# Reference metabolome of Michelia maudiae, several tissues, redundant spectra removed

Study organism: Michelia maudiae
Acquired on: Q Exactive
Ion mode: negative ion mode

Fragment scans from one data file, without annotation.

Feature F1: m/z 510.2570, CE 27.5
m/z|Relative intensity
161.024|3
61.987|100
59.013|3

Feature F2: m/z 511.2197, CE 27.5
m/z|Relative intensity
511.219|85
179.035|6
162.027|5
161.024|100
135.044|9
133.029|29
101.023|2
71.013|3
59.013|5

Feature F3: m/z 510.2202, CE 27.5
m/z|Relative intensity
311.096|3
179.035|2
161.024|5
135.045|3
61.987|100
59.013|2

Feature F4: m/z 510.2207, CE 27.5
m/z|Relative intensity
392.122|5
179.034|3
163.040|19
161.024|8
135.045|5
133.029|2
119.049|15
61.987|100

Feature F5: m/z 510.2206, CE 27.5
m/z|Relative intensity
161.024|2
61.987|100

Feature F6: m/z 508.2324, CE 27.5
m/z|Relative intensity
508.233|74
392.123|9
311.187|49
293.177|37
275.166|10
268.200|8
267.197|100
249.187|8
214.049|5
161.024|7
152.995|4
140.011|5
78.958|12
59.013|6

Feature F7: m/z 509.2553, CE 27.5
m/z|Relative intensity
449.235|3
122.032|5
121.029|100
119.049|2

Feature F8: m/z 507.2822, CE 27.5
m/z|Relative intensity
507.283|3
448.265|5
447.261|35
285.208|2
163.039|4
161.045|5
119.049|4
113.024|3
101.023|6
85.028|5
73.028|3
71.013|9
59.013|100

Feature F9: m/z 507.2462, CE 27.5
m/z|Relative intensity
448.224|13
447.220|100
315.182|12
179.035|7
161.045|17
161.024|14
135.045|7
113.024|19
101.024|25
89.023|12
85.028|15
73.028|16
71.013|34
59.013|75

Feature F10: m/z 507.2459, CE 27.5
m/z|Relative intensity
447.224|100
392.122|43
315.182|21
175.040|45
161.024|25
160.016|36
135.045|24
113.024|21
101.023|44
89.023|39
85.028|24
73.028|18
71.013|62
59.013|57

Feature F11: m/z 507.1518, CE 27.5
m/z|Relative intensity
447.131|77
243.067|100
242.059|44
152.011|66
151.003|46
135.008|69
125.024|66
108.021|22
107.013|28
101.024|16
97.029|27
71.013|24
69.033|39
59.013|22

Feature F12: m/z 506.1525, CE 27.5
m/z|Relative intensity
506.154|6
464.225|2
71.013|2
61.987|100
59.013|7
